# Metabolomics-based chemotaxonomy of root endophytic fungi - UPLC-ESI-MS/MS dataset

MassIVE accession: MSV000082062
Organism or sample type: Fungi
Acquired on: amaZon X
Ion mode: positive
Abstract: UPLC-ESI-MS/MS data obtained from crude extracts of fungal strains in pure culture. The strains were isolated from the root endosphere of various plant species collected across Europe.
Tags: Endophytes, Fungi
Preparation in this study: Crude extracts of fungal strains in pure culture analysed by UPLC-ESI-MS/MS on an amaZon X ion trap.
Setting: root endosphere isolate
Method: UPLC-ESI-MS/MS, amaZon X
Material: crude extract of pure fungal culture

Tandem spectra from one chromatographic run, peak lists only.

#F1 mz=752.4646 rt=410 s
636.085:15
691.129:19
698.116:34
699.133:39
716.184:36
717.113:20
733.025:19
734.141:100
735.162:39
736.214:23

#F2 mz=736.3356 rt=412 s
394.032:9
560.155:5
672.188:6
682.139:28
683.250:10
700.151:31
701.120:11
718.159:100
719.116:48
720.102:10

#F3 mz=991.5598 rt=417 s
358.075:19
376.015:11
394.054:9
442.025:10
460.016:21
478.055:100
479.054:21
496.040:88
497.044:14
973.167:4

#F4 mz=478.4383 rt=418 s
358.029:36
359.028:12
376.018:47
377.007:10
416.019:6
423.981:10
442.027:48
443.043:14
460.024:100
461.063:27

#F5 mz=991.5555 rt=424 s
358.038:17
376.033:10
394.092:10
442.055:8
460.059:22
478.061:100
479.043:22
495.126:7
496.073:79
497.050:16

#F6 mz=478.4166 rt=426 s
237.053:17
357.870:31
359.040:34
376.033:57
396.954:23
442.056:74
443.023:26
444.001:20
460.019:100
461.044:43

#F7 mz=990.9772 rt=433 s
357.979:23
376.057:17
478.050:100
495.710:17
496.056:83
518.022:17
519.009:17
522.063:21
971.204:15
973.374:13

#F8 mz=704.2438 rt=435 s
267.975:21
440.056:21
606.206:44
650.110:47
651.125:19
668.179:100
684.258:18
685.238:38
686.156:99
687.225:18

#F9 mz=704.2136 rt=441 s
346.992:22
540.000:19
640.199:19
640.996:26
667.157:24
668.176:40
685.075:43
686.102:100
687.145:26
688.206:23

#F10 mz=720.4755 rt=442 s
376.019:16
594.185:14
666.210:23
667.096:19
684.172:54
685.092:17
685.276:13
701.160:23
702.146:100
703.154:43

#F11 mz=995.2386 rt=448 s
407.989:12
426.042:13
444.025:13
462.044:52
480.075:31
497.118:15
498.072:100
498.987:5
520.075:50
521.084:22

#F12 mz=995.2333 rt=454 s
408.018:10
426.099:12
444.057:19
462.069:42
480.086:23
495.139:11
497.112:8
498.073:100
520.081:73
521.077:26
